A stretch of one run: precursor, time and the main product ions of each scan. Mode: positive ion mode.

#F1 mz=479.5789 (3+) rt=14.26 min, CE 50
  153.906 0.22
  161.801 0.20
  184.233 0.23
  228.400 0.60
  228.432 1.00
  293.826 0.21
  366.269 0.22
  383.639 0.23
  397.382 0.26
  536.320 0.24
  611.819 0.28
  633.817 0.37
  1226.581 0.25

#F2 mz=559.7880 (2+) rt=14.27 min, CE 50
  228.418 1.00
  237.382 0.16
  467.362 0.14
  559.785 0.21
  746.625 0.17
  1089.834 0.17

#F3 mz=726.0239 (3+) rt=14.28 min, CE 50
  171.075 0.27
  228.378 0.46
  228.427 1.00
  228.447 0.69
  260.282 0.17
  414.984 0.26
  865.439 0.22
  865.931 0.28
  1007.097 0.21
  1356.071 0.23

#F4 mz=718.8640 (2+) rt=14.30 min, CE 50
  155.081 0.03
  171.076 0.10
  177.228 0.03
  187.107 0.16
  228.412 0.17
  244.130 0.04
  300.121 0.03
  309.174 0.03
  357.176 0.05
  469.516 0.04
  526.781 0.05
  625.298 0.13
  633.814 0.05
  683.348 0.10
  718.864 1.00
  822.404 0.04
  843.071 0.03
  893.436 0.04
  1035.523 0.07
  1063.508 0.06
  1249.591 0.05

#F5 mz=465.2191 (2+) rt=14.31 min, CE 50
  109.484 0.06
  119.559 0.06
  143.082 0.15
  171.076 0.10
  195.558 0.06
  228.410 1.00
  228.441 0.13
  388.221 0.07

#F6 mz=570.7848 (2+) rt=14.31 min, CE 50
  122.277 0.16
  127.087 0.18
  129.102 1.00
  145.061 0.21
  175.953 0.16
  228.417 0.81
  228.465 0.22
  367.711 0.17
  769.378 0.25
  954.652 0.16
  1047.968 0.18

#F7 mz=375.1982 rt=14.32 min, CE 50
  60.056 0.18
  70.065 1.00
  84.081 0.23
  112.087 0.20
  375.199 0.21

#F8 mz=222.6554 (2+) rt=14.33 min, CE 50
  56.354 0.06
  60.056 0.26
  68.364 0.06
  70.065 1.00
  82.065 0.10
  86.096 0.12
  111.697 0.06
  116.070 0.07
  175.119 0.15
  183.149 0.06
  191.981 0.06
  193.133 0.06
  202.959 0.06
  206.082 0.07
  222.655 0.07
  228.401 0.43
  228.433 0.49
  288.203 0.08

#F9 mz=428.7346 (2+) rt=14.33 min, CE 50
  101.071 0.27
  129.103 0.38
  228.411 1.00
  331.208 0.20
  364.708 0.15
  391.128 0.11
  407.234 0.12
  446.236 0.17
  631.352 0.24

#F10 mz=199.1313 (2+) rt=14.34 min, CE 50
  56.049 0.08
  70.029 0.37
  84.044 0.23
  84.081 1.00
  86.097 0.15
  110.071 0.42
  116.034 0.55
  156.076 0.42
  228.422 0.15
  257.136 0.05

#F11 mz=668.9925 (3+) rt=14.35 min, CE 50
  155.082 0.11
  171.077 0.25
  187.108 0.27
  197.103 0.17
  225.257 0.12
  228.406 0.41
  237.134 0.14
  357.175 0.14
  563.295 0.14
  563.626 0.12
  602.310 0.14
  602.649 0.12
  620.124 0.13
  623.999 0.12
  647.659 0.94
  647.994 1.00
  648.327 0.51
  648.666 0.15
  668.991 0.19
  770.912 0.15
  784.396 0.18
  869.423 0.23

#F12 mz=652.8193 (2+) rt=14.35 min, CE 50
  171.982 0.07
  215.803 0.07
  228.396 0.23
  228.427 1.00
  388.264 0.08
  474.773 0.07
  514.482 0.08
  652.818 0.28

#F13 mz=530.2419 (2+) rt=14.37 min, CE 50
  129.102 0.31
  145.655 0.22
  207.111 0.25
  228.407 1.00
  228.439 0.36

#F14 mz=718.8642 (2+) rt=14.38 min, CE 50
  171.076 0.14
  187.108 0.21
  228.417 0.50
  357.179 0.12
  447.227 0.09
  507.464 0.08
  718.865 1.00

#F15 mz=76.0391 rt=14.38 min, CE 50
  58.065 0.41
  76.039 1.00

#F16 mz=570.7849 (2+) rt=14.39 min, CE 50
  127.087 0.29
  129.102 1.00
  145.061 0.14
  155.081 0.13
  195.088 0.14
  228.423 0.88
  372.265 0.11
  377.297 0.13
  382.670 0.15
  435.596 0.13
  438.184 0.13
  476.271 0.15
  494.906 0.14
  553.785 0.15
  597.339 0.14
  769.383 0.40

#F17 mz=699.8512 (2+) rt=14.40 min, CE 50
  159.106 0.10
  163.492 0.09
  171.076 0.18
  228.418 1.00
  238.934 0.09
  397.843 0.10
  898.414 0.15
  983.493 0.26
  1011.476 0.12
  1390.747 0.11

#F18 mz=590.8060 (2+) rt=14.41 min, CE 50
  127.086 0.48
  129.103 0.46
  161.290 0.27
  173.228 0.27
  228.387 0.81
  228.433 1.00
  228.451 0.53
  351.700 0.25
  590.809 0.53
  722.281 0.29
  909.460 0.44
  937.463 0.47

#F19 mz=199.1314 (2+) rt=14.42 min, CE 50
  56.049 0.07
  67.054 0.03
  69.070 0.02
  70.029 0.16
  70.065 0.02
  84.044 0.09
  84.081 1.00
  85.084 0.03
  86.096 0.09
  95.060 0.05
  110.071 0.48
  116.034 0.22
  156.077 0.43
  166.061 0.02
  228.401 0.05
  228.434 0.05
  269.161 0.04

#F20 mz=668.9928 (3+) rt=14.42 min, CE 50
  152.082 0.07
  159.330 0.07
  171.077 0.08
  187.108 0.25
  189.083 0.07
  208.110 0.07
  228.411 1.00
  228.441 0.13
  503.340 0.09
  647.659 0.65
  647.991 0.72
  648.334 0.27
  784.384 0.11
  916.150 0.07

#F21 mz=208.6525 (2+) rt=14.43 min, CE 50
  60.056 0.10
  70.065 1.00
  84.045 0.12
  84.081 0.89
  86.097 0.19
  112.087 0.16
  119.144 0.06
  129.102 0.08
  157.109 0.08
  181.097 0.07
  183.149 0.09
  228.410 0.22
  228.436 0.08
  242.199 0.11
  272.358 0.07
  314.993 0.06
  398.119 0.06

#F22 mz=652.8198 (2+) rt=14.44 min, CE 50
  147.076 0.14
  152.082 0.22
  228.408 0.25
  228.432 0.23
  244.156 0.14
  273.856 0.15
  342.708 0.14
  519.270 0.16
  559.787 0.19
  565.790 0.29
  644.305 0.21
  652.821 1.00
  660.951 0.17
  758.375 0.23
  1215.326 0.15

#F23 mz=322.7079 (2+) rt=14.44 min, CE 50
  70.065 0.12
  72.081 0.10
  84.044 0.05
  84.081 1.00
  86.097 0.18
  129.102 0.06
  158.093 0.07
  160.891 0.04
  175.119 0.11
  183.550 0.04
  228.406 0.52
  228.438 0.15
  253.090 0.04
  257.163 0.04
  268.185 0.05
  387.272 0.07

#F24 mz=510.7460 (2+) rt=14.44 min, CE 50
  112.087 0.12
  152.700 0.09
  228.410 1.00
  228.440 0.13
  327.252 0.10
  471.969 0.10
  914.219 0.12

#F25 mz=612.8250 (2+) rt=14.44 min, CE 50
  167.093 0.14
  195.088 0.31
  221.102 0.22
  222.087 0.18
  228.412 1.00
  239.114 0.86
  262.138 0.21
  280.997 0.14
  352.202 0.21
  395.231 0.15
  397.108 0.12
  446.848 0.16
  612.826 0.18

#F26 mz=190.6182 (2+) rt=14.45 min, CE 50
  56.049 0.08
  84.081 1.00
  85.084 0.03
  86.096 0.06
  95.060 0.05
  110.071 0.46
  156.077 0.42
  228.418 0.07

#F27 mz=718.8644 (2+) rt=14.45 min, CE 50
  187.107 0.32
  228.407 1.00
  228.437 0.30
  507.613 0.20
  718.867 0.95
  1345.565 0.20

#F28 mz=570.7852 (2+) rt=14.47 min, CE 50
  129.102 0.26
  178.101 0.16
  228.402 1.00
  228.434 0.83
  537.034 0.19
  769.387 0.16

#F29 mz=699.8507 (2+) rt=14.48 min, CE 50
  171.077 0.28
  228.411 1.00
  258.630 0.09
  388.221 0.25
  643.170 0.08
  699.853 0.09
  825.975 0.09
  883.111 0.09
  898.403 0.15
  944.926 0.09
  983.485 0.26
  1011.484 0.12

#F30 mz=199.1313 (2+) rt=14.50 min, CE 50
  56.049 0.07
  67.054 0.05
  70.029 0.03
  83.060 0.03
  84.044 0.02
  84.081 1.00
  85.084 0.02
  86.096 0.10
  95.060 0.04
  110.071 0.46
  116.034 0.04
  156.077 0.45
  228.410 0.02
  251.150 0.03
  269.161 0.03

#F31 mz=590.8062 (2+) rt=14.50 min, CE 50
  127.087 0.10
  129.102 0.06
  130.086 0.07
  171.076 0.05
  228.424 1.00
  234.092 0.06
  301.187 0.07
  356.958 0.06
  590.807 0.13
  712.332 0.07
  852.424 0.06
  909.467 0.07
  937.464 0.09
  983.153 0.06

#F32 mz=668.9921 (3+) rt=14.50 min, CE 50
  171.077 0.12
  187.108 0.17
  228.417 1.00
  425.621 0.10
  485.286 0.11
  647.661 0.66
  647.993 0.58
  648.324 0.36
  719.362 0.14
  784.885 0.15
  1070.636 0.12
  1248.802 0.11
  1517.191 0.12
  1767.308 0.15

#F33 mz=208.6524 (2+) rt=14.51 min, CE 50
  56.049 0.05
  60.055 0.11
  67.054 0.04
  69.070 0.08
  70.065 0.90
  84.081 1.00
  85.065 0.05
  85.084 0.04
  86.096 0.18
  98.060 0.05
  112.087 0.21
  129.102 0.09
  130.086 0.14
  138.128 0.03
  140.082 0.02
  157.108 0.12
  174.135 0.04
  183.149 0.07
  225.171 0.07
  228.418 0.08
  242.197 0.10
  270.192 0.04

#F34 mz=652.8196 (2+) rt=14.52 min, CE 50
  143.082 0.27
  153.903 0.24
  210.962 0.24
  228.422 1.00
  464.477 0.25

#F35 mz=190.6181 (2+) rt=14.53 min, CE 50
  56.049 0.08
  67.054 0.02
  83.060 0.02
  84.081 1.00
  85.084 0.02
  86.096 0.08
  95.060 0.04
  110.071 0.50
  156.077 0.39
  228.416 0.02
  269.160 0.02

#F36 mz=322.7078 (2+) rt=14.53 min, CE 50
  70.065 0.12
  72.081 0.11
  84.045 0.03
  84.081 1.00
  86.096 0.24
  90.289 0.03
  91.895 0.03
  94.528 0.03
  102.055 0.04
  112.087 0.03
  129.102 0.05
  132.131 0.03
  154.296 0.03
  158.092 0.03
  170.452 0.03
  175.119 0.08
  201.123 0.06
  228.415 0.09
  271.176 0.05
  387.276 0.06
  516.314 0.13
  525.753 0.03

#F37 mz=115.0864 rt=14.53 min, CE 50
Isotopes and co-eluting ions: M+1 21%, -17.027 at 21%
  49.732 0.03
  70.065 1.00
  79.494 0.03
  97.077 0.03
  115.087 0.11

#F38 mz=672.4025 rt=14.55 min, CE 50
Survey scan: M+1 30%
  81.830 0.12
  204.511 0.11
  228.418 1.00
  384.835 0.12

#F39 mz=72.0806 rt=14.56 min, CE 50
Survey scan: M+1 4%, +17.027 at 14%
  55.054 0.03
  72.081 1.00

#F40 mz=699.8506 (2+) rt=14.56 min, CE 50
  228.422 0.95
  304.159 1.00
  478.475 0.43
  983.494 0.61
  1203.667 0.39

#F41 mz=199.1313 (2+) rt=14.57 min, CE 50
  56.050 0.07
  67.054 0.05
  69.070 0.02
  83.060 0.03
  84.081 1.00
  86.096 0.09
  95.060 0.03
  110.071 0.52
  116.034 0.04
  156.077 0.42
  166.061 0.02
  228.405 0.05
  228.436 0.02
  251.150 0.03
  269.162 0.03

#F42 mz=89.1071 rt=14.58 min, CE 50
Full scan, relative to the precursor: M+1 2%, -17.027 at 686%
  72.081 1.00

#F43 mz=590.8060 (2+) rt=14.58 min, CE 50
  228.405 1.00
  228.436 0.46
  590.802 0.21
  630.791 0.22
  852.434 0.35

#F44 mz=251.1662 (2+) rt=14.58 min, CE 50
  60.055 0.28
  62.948 0.04
  70.065 1.00
  71.049 0.05
  79.748 0.04
  82.052 0.05
  86.096 0.31
  95.060 0.06
  100.941 0.05
  110.071 0.61
  112.087 0.09
  116.071 0.06
  158.092 0.05
  166.061 0.08
  175.119 0.07
  178.133 0.11
  221.150 0.06
  223.156 0.06
  228.407 0.57
  228.439 0.18
  345.226 0.05
  366.224 0.04

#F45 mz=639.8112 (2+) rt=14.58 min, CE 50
  228.423 1.00
  234.837 0.06
  240.694 0.06
  280.864 0.05
  381.630 0.05
  390.702 0.06
  582.299 0.09
  605.050 0.06
  639.810 0.23
  1057.060 0.06

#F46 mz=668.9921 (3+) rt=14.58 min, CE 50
  187.108 0.17
  199.558 0.16
  221.637 0.13
  228.406 1.00
  228.437 0.29
  268.079 0.14
  464.792 0.16
  647.662 0.78
  647.999 0.44
  957.798 0.16
  1354.199 0.15

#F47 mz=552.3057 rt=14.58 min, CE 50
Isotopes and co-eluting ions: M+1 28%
  60.800 0.11
  76.547 0.12
  84.081 0.21
  198.978 0.11
  228.423 1.00

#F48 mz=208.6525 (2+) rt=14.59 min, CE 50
  56.050 0.03
  60.056 0.11
  67.054 0.07
  69.070 0.07
  70.065 0.92
  84.081 1.00
  85.065 0.06
  86.096 0.19
  98.060 0.04
  112.087 0.21
  115.086 0.03
  129.102 0.12
  130.086 0.14
  140.082 0.03
  147.112 0.04
  157.108 0.13
  174.135 0.04
  183.149 0.06
  225.172 0.06
  228.418 0.08
  242.197 0.10
  270.192 0.03

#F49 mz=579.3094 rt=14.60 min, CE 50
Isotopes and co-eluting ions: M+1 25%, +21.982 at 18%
  70.065 1.00
  83.004 0.43
  84.044 0.44
  280.173 0.38

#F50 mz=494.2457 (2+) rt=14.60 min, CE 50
  129.103 0.44
  162.649 0.26
  173.055 0.35
  228.348 0.20
  228.406 1.00
  228.450 0.39
  352.111 0.21
  856.771 0.25

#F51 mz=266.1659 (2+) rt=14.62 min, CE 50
  60.056 0.08
  69.070 0.07
  70.065 0.62
  84.081 1.00
  85.085 0.03
  86.097 0.09
  88.039 0.07
  110.071 0.09
  112.087 0.14
  115.087 0.04
  129.103 0.14
  130.086 0.11
  147.113 0.06
  157.109 0.12
  174.136 0.06
  183.149 0.06
  225.172 0.11
  228.406 0.07
  242.199 0.08
  249.133 0.04
  313.235 0.03
  385.222 0.06

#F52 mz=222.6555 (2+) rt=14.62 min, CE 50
  59.073 0.04
  60.055 0.25
  70.065 1.00
  84.081 0.07
  86.096 0.15
  112.087 0.05
  116.071 0.07
  154.716 0.06
  175.119 0.13
  192.410 0.04
  225.169 0.05
  228.407 0.29
  228.439 0.12
  288.203 0.07
  295.689 0.04

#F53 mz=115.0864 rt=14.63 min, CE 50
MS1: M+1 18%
  43.327 0.03
  43.592 0.03
  56.755 0.03
  70.065 1.00
  73.521 0.03
  76.186 0.04
  97.076 0.05
  115.087 0.12

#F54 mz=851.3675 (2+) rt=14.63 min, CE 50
  171.076 0.31
  213.077 0.18
  228.404 1.00
  228.437 0.63
  793.978 0.21
  953.994 0.21
  1274.546 0.29

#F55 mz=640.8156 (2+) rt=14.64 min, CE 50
  164.379 0.11
  171.076 0.18
  228.417 1.00
  229.261 0.13
  270.055 0.11
  317.274 0.12
  391.205 0.19
  482.718 0.12
  582.797 0.33
  640.812 0.21

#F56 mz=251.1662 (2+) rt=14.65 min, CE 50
  58.023 0.07
  59.727 0.06
  60.056 0.20
  60.661 0.07
  70.065 0.87
  72.965 0.06
  82.052 0.09
  86.096 0.35
  94.167 0.07
  95.061 0.11
  110.071 1.00
  112.087 0.11
  131.163 0.07
  137.523 0.07
  166.061 0.13
  178.134 0.14
  205.893 0.08
  223.156 0.11
  228.426 0.34
  312.823 0.07
  345.225 0.08
  429.538 0.07

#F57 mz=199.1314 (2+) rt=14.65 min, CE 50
  56.049 0.10
  67.054 0.08
  70.029 0.16
  74.096 0.08
  84.081 1.00
  86.097 0.19
  94.066 0.07
  104.678 0.07
  107.126 0.07
  110.071 0.38
  115.050 0.08
  116.034 0.15
  156.077 0.27
  203.571 0.06
  228.417 0.56
  260.171 0.07

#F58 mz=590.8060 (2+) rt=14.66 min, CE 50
  129.102 0.28
  226.158 0.24
  228.402 1.00
  228.434 0.91
  685.804 0.23
  870.645 0.24

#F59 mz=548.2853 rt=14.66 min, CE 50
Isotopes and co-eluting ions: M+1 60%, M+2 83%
  62.856 0.16
  70.065 1.00
  128.211 0.18
  189.731 0.17
  228.400 0.38
  228.430 0.65
  456.098 0.18

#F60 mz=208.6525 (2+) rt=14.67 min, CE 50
  60.044 0.12
  60.056 0.09
  69.070 0.09
  69.875 0.07
  70.065 1.00
  84.044 0.08
  84.081 0.87
  86.097 0.19
  112.087 0.17
  113.267 0.07
  129.102 0.10
  130.087 0.10
  132.396 0.06
  157.109 0.11
  225.170 0.11
  228.425 0.12
  290.546 0.07
  320.639 0.07
  371.010 0.07

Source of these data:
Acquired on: Thermo Orbitrap Exploris 240
Run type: pooled QC
Sample: material: Bacterial cells
Data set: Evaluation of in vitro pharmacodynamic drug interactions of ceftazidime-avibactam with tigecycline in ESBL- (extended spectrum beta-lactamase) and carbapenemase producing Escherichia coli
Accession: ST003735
